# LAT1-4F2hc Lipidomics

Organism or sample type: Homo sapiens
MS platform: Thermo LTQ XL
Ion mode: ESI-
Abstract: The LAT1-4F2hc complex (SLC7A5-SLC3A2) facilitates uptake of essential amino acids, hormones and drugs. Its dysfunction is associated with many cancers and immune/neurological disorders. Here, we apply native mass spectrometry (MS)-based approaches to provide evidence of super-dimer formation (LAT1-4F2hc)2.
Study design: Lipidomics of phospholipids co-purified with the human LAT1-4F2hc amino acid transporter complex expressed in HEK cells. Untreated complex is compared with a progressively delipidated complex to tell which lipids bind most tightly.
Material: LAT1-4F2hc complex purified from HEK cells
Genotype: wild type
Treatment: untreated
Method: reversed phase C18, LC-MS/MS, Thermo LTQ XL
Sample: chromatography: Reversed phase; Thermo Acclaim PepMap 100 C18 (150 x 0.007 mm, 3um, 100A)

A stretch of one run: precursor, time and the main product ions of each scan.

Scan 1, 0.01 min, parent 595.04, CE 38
strong (over 50%): 258.85,376.62
medium (15 to 50%): 551.35,550.31,530.90,575.12,576.48,509.98,577.53,533.19,534.94,505.25,507.18,476.66

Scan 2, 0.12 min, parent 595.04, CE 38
strong (over 50%): 258.90,376.58
medium (15 to 50%): 551.19,200.90,534.94,576.36,575.23,577.20
weak (up to 15%): 509.62,550.48,527.16,375.20,569.51,552.29

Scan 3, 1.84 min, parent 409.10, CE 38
strong (over 50%): 288.13
medium (15 to 50%): 289.15
weak (up to 15%): 212.12,211.08,409.15,213.19,391.20,367.11,365.17,381.18

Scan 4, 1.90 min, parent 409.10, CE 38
strong (over 50%): 288.13
medium (15 to 50%): 289.12
weak (up to 15%): 212.09,211.06,213.08,409.17,367.17,391.16,381.19

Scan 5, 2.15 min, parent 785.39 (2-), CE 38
strong (over 50%): 766.99,741.28,765.87
medium (15 to 50%): 738.83,716.96,708.71,739.51,754.58,723.00,668.45,762.09,579.02,596.33,555.38

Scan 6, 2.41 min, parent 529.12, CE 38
strong (over 50%): 485.22
weak (up to 15%): 486.20,511.03

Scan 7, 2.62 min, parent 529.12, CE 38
strong (over 50%): 485.21
weak (up to 15%): 486.18,511.14,508.98

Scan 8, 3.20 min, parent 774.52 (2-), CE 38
strong (over 50%): 728.69,705.84,727.76
medium (15 to 50%): 706.96,756.96,714.05,685.63,695.14,684.28,686.35,699.03,746.83,730.99,689.05

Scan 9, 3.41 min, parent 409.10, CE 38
strong (over 50%): 288.11
medium (15 to 50%): 289.12
weak (up to 15%): 365.21,212.05,213.18,211.08,409.24,391.20,367.22,291.17,381.20,389.06

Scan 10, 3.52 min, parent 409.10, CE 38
strong (over 50%): 288.14
medium (15 to 50%): 289.15
weak (up to 15%): 365.17,212.08,211.25,409.16,213.10,389.17,391.21,381.21,367.24,341.12,183.08

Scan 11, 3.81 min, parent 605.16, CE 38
strong (over 50%): 483.19,485.24
medium (15 to 50%): 484.32,511.13,486.29,587.25,605.23,409.30,467.31
weak (up to 15%): 537.01,512.18,561.36,584.98,410.22

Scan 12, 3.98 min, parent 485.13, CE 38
strong (over 50%): 409.10,485.28
medium (15 to 50%): 212.13,289.14,410.25,211.19,365.22,391.19
weak (up to 15%): 407.17,364.26,363.23,287.30,213.08,465.09

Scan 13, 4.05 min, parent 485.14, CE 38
strong (over 50%): 409.23,485.22
medium (15 to 50%): 212.07,289.23,410.15,211.11,365.24
weak (up to 15%): 391.22,363.14,407.20,408.55,288.16,213.18,416.86

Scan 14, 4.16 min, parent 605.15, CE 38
strong (over 50%): 483.20,485.20
medium (15 to 50%): 484.22,587.07,486.20,409.17,511.20
weak (up to 15%): 605.19,467.22,561.10,536.77,213.21,588.12,585.20

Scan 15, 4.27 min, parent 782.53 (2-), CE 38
strong (over 50%): 713.84,736.64,714.99
medium (15 to 50%): 764.25,723.30,765.43,735.05,695.02,720.24,724.85,735.91,696.88,762.02,752.83

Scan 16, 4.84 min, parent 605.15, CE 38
strong (over 50%): 483.20,485.20
medium (15 to 50%): 484.24,486.32,587.17,511.22,409.23,467.19
weak (up to 15%): 605.28,561.09,512.21,558.88,536.75,537.56

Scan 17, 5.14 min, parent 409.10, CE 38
strong (over 50%): 288.13
medium (15 to 50%): 289.15
weak (up to 15%): 212.08,365.20,213.16,211.15,409.17,340.98,391.15,381.25,367.15,389.02,368.46,364.47

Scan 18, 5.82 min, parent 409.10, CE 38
strong (over 50%): 288.11
medium (15 to 50%): 289.16
weak (up to 15%): 212.11,365.14,341.02,213.19,409.18,211.06,389.05,362.91,390.98,350.78,381.12,367.31

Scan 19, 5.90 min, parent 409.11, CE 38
strong (over 50%): 288.11
medium (15 to 50%): 289.19
weak (up to 15%): 212.16,365.21,389.05,211.13,213.18,409.15,340.86,390.70,381.09,367.24,391.34,362.78

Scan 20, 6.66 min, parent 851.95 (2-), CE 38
strong (over 50%): 842.41,843.18,837.21,836.41,827.74
medium (15 to 50%): 834.18,828.77
weak (up to 15%): 830.50,904.62,821.63,831.29,905.66,833.29,773.75

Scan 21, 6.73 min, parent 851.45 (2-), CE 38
strong (over 50%): 842.76,836.48
medium (15 to 50%): 837.15,841.55,828.15,827.48,830.76,833.81
weak (up to 15%): 821.40,904.58,832.59,812.75,822.25,780.47

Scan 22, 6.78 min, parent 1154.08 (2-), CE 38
strong (over 50%): 1129.90,1144.96,1135.93,1100.93,1122.91
medium (15 to 50%): 1138.86,1123.83,1130.69,1136.75,1101.69
weak (up to 15%): 1085.88,1092.32,1139.70,1108.46

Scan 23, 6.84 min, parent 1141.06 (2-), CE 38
strong (over 50%): 1122.85,1109.40,1110.29,1123.72,1119.03
medium (15 to 50%): 1131.14,1131.78,1118.08
weak (up to 15%): 1100.51,1101.15,695.41,1101.79,1087.37,1088.32

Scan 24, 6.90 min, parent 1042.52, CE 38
strong (over 50%): 998.52,794.46,980.50
medium (15 to 50%): 941.50,999.60,1024.54,424.29,981.62,795.47,684.49,942.61,812.48,1013.61
weak (up to 15%): 1025.52

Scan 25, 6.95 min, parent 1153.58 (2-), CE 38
strong (over 50%): 1129.94,1144.62,1100.89,1136.16
medium (15 to 50%): 1123.19,1122.49,1130.72,1145.40,1135.49,1123.85,1139.33,1136.78,1138.54,1101.63

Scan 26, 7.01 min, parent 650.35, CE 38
strong (over 50%): 606.34
medium (15 to 50%): 607.35
weak (up to 15%): 504.31,633.38,576.35,620.38,522.44,632.57,461.42,577.36,391.37,588.38,621.47,513.79

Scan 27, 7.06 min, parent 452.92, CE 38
strong (over 50%): 316.89
medium (15 to 50%): 384.80,316.29
weak (up to 15%): 248.99,384.11,180.95

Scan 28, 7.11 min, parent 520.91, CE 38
strong (over 50%): 384.72,452.71
weak (up to 15%): 316.84,248.98,452.02,394.64,499.05,470.34,268.91,278.86,490.07,276.86,404.74,266.91

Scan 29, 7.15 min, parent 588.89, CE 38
strong (over 50%): 520.61
medium (15 to 50%): 553.37,452.71,462.66
weak (up to 15%): 531.24,460.72,552.71,550.34,528.47,472.65,470.75

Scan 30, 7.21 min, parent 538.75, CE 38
strong (over 50%): 472.79
medium (15 to 50%): 404.73,414.81
weak (up to 15%): 472.18,278.84,412.76,288.80,336.85,414.20,268.75,346.74,276.85,503.98,521.09

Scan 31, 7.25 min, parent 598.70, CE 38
strong (over 50%): 530.64
medium (15 to 50%): 462.81
weak (up to 15%): 472.86,472.13,588.90,579.11,470.77,558.27,563.36,580.37,540.50,589.92,529.41,567.27

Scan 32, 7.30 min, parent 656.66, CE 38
strong (over 50%): 588.52
medium (15 to 50%): 520.56,637.10
weak (up to 15%): 621.17,618.24,613.34,612.32,647.83,626.96,620.43,530.40,539.99,595.74,616.97

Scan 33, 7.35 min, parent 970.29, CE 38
strong (over 50%): 796.39,798.40
medium (15 to 50%): 794.48
weak (up to 15%): 856.36,854.21,953.28,935.53,738.57,913.77,736.48,954.16,933.29,852.20,892.28

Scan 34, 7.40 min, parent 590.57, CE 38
strong (over 50%): 554.40,553.41
medium (15 to 50%): 522.74,532.43,531.56,555.43
weak (up to 15%): 533.31,571.07,530.66,454.62,464.70,547.25,560.50,472.56

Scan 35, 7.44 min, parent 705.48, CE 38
strong (over 50%): 671.19,670.18
medium (15 to 50%): 689.65,589.64,502.67,688.66,668.22,669.29,570.68,680.48,676.51,687.84,389.29,698.24

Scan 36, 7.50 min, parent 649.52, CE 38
strong (over 50%): 606.36
weak (up to 15%): 576.39,620.49,613.27,611.21,632.45,531.44,588.50

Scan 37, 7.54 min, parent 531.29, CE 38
strong (over 50%): 260.17
medium (15 to 50%): 212.12
weak (up to 15%): 287.28,487.44,400.30,216.18,331.22,513.39,341.38,313.29,243.23,439.52,298.01,511.13

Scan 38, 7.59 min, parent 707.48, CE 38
strong (over 50%): 671.21
medium (15 to 50%): 669.31,698.60,628.39,650.51,672.32,680.45,389.26,589.49,689.80
weak (up to 15%): 699.74,686.47,670.52,446.65

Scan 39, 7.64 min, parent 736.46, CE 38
strong (over 50%): 620.51,618.42
medium (15 to 50%): 560.66,562.64,678.56,502.59
weak (up to 15%): 619.90,504.67,676.46,558.63,500.71,616.60,677.87,700.08

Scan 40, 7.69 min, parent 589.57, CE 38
strong (over 50%): 553.34
medium (15 to 50%): 531.36
weak (up to 15%): 554.42,532.34,504.69,551.36,268.80,574.26,471.73,529.07,520.60,276.35,470.39,545.33

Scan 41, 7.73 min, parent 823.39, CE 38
strong (over 50%): 793.43
medium (15 to 50%): 781.40,794.49,787.07
weak (up to 15%): 805.36,782.55,806.59,619.36,754.43,707.33,785.23,522.49,580.50,751.59

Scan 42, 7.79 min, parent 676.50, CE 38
strong (over 50%): 562.57,560.58
weak (up to 15%): 558.61,620.73,618.75

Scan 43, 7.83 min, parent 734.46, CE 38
strong (over 50%): 618.67
medium (15 to 50%): 616.52,560.63,618.06,558.64,676.58,500.71,502.68
weak (up to 15%): 674.53,675.91,698.19,696.42,614.71,723.39

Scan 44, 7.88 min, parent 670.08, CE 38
strong (over 50%): 591.56,633.21,634.42,590.62
medium (15 to 50%): 631.43,651.21,632.50
weak (up to 15%): 654.42,612.34,588.56,603.27,506.07,649.90,625.31

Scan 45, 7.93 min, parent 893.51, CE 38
strong (over 50%): 736.33
medium (15 to 50%): 734.39

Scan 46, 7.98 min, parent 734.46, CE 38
strong (over 50%): 620.52,618.47
medium (15 to 50%): 560.64,678.38,562.70,502.64
weak (up to 15%): 676.55,504.80,558.61,616.54,500.66,562.07,700.01,504.16

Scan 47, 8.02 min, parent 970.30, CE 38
strong (over 50%): 796.39,794.47
medium (15 to 50%): 792.39,854.42
weak (up to 15%): 852.27,934.36,912.33,933.29,738.28,736.48,512.53,678.60,440.42,951.46

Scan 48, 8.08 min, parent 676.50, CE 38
strong (over 50%): 560.62
medium (15 to 50%): 558.56
weak (up to 15%): 640.18,556.62,657.70,638.06,618.31,658.55,502.58

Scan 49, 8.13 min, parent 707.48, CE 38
strong (over 50%): 671.07
medium (15 to 50%): 628.33,650.45,669.14,591.17,589.16,389.31
weak (up to 15%): 672.15,698.72,504.58,687.01,638.73,681.15,562.64

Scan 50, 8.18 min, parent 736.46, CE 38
strong (over 50%): 620.46,618.56
medium (15 to 50%): 560.63,678.41,562.69,502.75
weak (up to 15%): 617.90,504.67,676.41,558.62,616.48,500.78,562.06,698.27

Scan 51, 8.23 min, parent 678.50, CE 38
strong (over 50%): 562.58,560.57
weak (up to 15%): 558.58,640.71,620.39,642.04

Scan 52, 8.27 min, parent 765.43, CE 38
strong (over 50%): 729.13
medium (15 to 50%): 727.14
weak (up to 15%): 562.72,649.09,650.11,647.17,504.56,707.27,708.06,669.45,721.58,600.97,662.90,685.37

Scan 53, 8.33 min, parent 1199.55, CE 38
strong (over 50%): 1163.57

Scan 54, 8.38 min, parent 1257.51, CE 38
strong (over 50%): 1221.44
weak (up to 15%): 1163.58,1199.49,1185.52

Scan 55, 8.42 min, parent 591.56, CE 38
strong (over 50%): 553.31
medium (15 to 50%): 531.31,555.20,554.28
weak (up to 15%): 532.36,533.48,556.23,506.77,473.34,522.61,268.82,561.46,475.07,270.94

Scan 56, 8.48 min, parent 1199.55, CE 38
strong (over 50%): 1163.53

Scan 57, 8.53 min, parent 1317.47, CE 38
strong (over 50%): 1199.58,1201.66,1200.46,1163.57,1281.30
medium (15 to 50%): 1280.30,1165.55,1164.57,1279.17
weak (up to 15%): 1198.92,1260.24,1026.23,1259.37,1258.05

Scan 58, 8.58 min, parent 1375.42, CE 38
strong (over 50%): 1339.28,1338.34
medium (15 to 50%): 1337.43
weak (up to 15%): 1221.49,1222.54,1258.30,1223.46,1301.41,1199.44,1303.42,1200.51,1302.46,1259.32,1164.64

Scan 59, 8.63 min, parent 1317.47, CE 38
strong (over 50%): 1199.50,1201.58,1200.50,1163.55,1281.36
medium (15 to 50%): 1280.29,1164.58,1279.24,1165.60
weak (up to 15%): 1260.01,1198.68,1026.15,1259.06,1257.86

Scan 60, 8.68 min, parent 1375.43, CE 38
strong (over 50%): 1339.34,1338.34
medium (15 to 50%): 1337.27,1221.43
weak (up to 15%): 1222.54,1223.54,1258.41,1303.29,1259.34,1302.37,1301.50,1200.47,1199.56,1257.19

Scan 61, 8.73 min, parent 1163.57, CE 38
strong (over 50%): 983.51,1001.52
medium (15 to 50%): 821.45,839.49
weak (up to 15%): 984.56,1002.67,803.47,822.52,1145.60,840.65,909.55,1127.21

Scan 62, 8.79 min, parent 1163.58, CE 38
strong (over 50%): 983.55,1001.50
medium (15 to 50%): 821.48,984.57,839.51,1002.62
weak (up to 15%): 822.54,803.47,840.57,1145.67,909.59,677.39

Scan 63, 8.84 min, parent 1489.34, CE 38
strong (over 50%): 1455.24
medium (15 to 50%): 1454.26,1453.35
weak (up to 15%): 1419.23,1339.32,1337.29,1417.15,1418.30,1338.25,1375.17,1472.48,1221.37,1374.26,1163.62

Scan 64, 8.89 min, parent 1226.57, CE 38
strong (over 50%): 1163.56
weak (up to 15%): 1165.58,1189.56,1187.56,1166.64

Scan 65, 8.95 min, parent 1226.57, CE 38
strong (over 50%): 1163.56
weak (up to 15%): 1165.61,1187.54,1189.72,1188.68,1166.70

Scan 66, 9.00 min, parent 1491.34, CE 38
strong (over 50%): 1456.24,1457.28
medium (15 to 50%): 1455.36,1454.23
weak (up to 15%): 1421.28,1419.38,1340.31,1338.46,1420.30,1339.43,1376.06,1474.54,1222.45,1341.36

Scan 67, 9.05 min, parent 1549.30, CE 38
strong (over 50%): 1514.25,1515.29
medium (15 to 50%): 1513.32
weak (up to 15%): 1512.32,1478.26,1163.59,1532.64,1164.58,1199.45,1397.54,1479.30,1200.47,1477.34,1398.65

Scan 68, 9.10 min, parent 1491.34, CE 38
strong (over 50%): 1456.19,1457.30
medium (15 to 50%): 1455.21,1454.36
weak (up to 15%): 1420.33,1339.32,1419.29,1338.30,1341.29,1340.25,1418.19,1474.36,1376.23,1199.48

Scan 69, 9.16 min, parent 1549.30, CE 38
strong (over 50%): 1514.31,1515.30
medium (15 to 50%): 1513.36
weak (up to 15%): 1512.16,1163.64,1200.40,1532.69,1199.29,1477.25,1478.34,1164.55,1532.07,1479.33,1399.25

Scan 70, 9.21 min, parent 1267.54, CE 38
strong (over 50%): 1249.68,1248.65,1229.54,1223.79
medium (15 to 50%): 1204.14,1231.42,1210.09,1232.03,852.54,839.59,931.35,1193.39

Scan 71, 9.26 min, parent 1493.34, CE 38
strong (over 50%): 1456.26,1457.31
medium (15 to 50%): 1455.28,1454.29
weak (up to 15%): 1420.21,1340.36,1339.31,1376.23,1421.45,1338.33,1419.24,1199.50,1221.70,1474.26

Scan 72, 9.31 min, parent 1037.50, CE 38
strong (over 50%): 1001.52
medium (15 to 50%): 1002.55

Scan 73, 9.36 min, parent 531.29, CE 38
strong (over 50%): 260.16
medium (15 to 50%): 212.15
weak (up to 15%): 287.14,400.25,216.13,341.22,243.19,487.42,513.34,331.20,313.20,495.39,261.13,332.31

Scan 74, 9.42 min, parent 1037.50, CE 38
strong (over 50%): 1001.51
medium (15 to 50%): 1002.55
weak (up to 15%): 1018.64

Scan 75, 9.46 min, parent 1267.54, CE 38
strong (over 50%): 1248.49,1223.72,1230.68,1204.82,1231.54
medium (15 to 50%): 1249.60,1228.58,1203.81,1222.63,1032.06,1121.22,1034.03,1087.80,1205.50

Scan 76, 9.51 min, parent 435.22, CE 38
strong (over 50%): 391.26
weak (up to 15%): 397.23,417.23

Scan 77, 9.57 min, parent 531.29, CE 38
strong (over 50%): 260.19
medium (15 to 50%): 212.07
weak (up to 15%): 400.40,287.22,487.39,243.05,341.35,216.10,331.33,313.32,513.36,462.63,495.37,439.45

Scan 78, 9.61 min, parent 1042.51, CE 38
strong (over 50%): 998.50,1003.57,794.43
medium (15 to 50%): 980.46,941.50,999.62,1024.51,1004.57,1005.55,424.28,981.51,795.44,684.53,942.51

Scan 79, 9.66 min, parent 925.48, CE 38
strong (over 50%): 533.38
medium (15 to 50%): 632.31,649.38,521.30,534.45
weak (up to 15%): 650.44,633.43,907.46,427.36,664.46,874.39,908.40,881.53,896.60

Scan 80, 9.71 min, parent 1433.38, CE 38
strong (over 50%): 1397.29,1396.33
medium (15 to 50%): 1395.38,1200.46,1199.48
weak (up to 15%): 1164.68,1163.59,1360.35,1201.56,1316.27,1361.28,1359.37,1280.38,1414.71

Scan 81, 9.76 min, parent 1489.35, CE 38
strong (over 50%): 1455.19,1454.29
medium (15 to 50%): 1453.32
weak (up to 15%): 1419.37,1418.27,1338.36,1339.43,1199.42,1337.33,1221.55,1374.27,1417.20,1163.61,1200.49

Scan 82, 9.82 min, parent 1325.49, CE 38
strong (over 50%): 1163.52,1145.55,1164.63,1230.48,1264.50,1212.35
medium (15 to 50%): 1122.50,983.58,1001.54,1265.48,1165.57,1231.58,1121.85,1211.61

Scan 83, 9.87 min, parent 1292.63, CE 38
strong (over 50%): 1171.71,1171.09

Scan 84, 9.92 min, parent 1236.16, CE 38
strong (over 50%): 1073.62,1055.55,1056.48,1175.63,1199.31,1177.68,1074.59
medium (15 to 50%): 1001.54,1197.56,1216.76,912.41,1189.53,1072.98,1218.42

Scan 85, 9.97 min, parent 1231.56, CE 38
strong (over 50%): 1185.51,1163.56
weak (up to 15%): 1167.59,1192.63,1194.59,1195.46,1193.58

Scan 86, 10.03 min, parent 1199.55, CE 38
strong (over 50%): 1163.57

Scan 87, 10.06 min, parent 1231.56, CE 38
strong (over 50%): 1185.57,1163.61
weak (up to 15%): 1192.60,1167.54,1194.64,1163.00,1193.73,1195.59

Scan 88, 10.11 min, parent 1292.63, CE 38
strong (over 50%): 1171.64
medium (15 to 50%): 1170.76

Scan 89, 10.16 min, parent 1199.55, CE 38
strong (over 50%): 1163.56

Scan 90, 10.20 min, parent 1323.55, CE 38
strong (over 50%): 1163.56,1263.42,1121.48,1229.53,1211.32
weak (up to 15%): 1051.40,1228.90,1095.44,1210.63,1265.57,1050.47,1135.29,1227.34,1137.28

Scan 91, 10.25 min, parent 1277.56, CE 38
strong (over 50%): 1163.58
medium (15 to 50%): 1241.65,1115.48,1239.43,1097.57,1096.58
weak (up to 15%): 1114.38,952.76,1209.65,1201.35,1255.60,1261.94,1219.20,1217.22
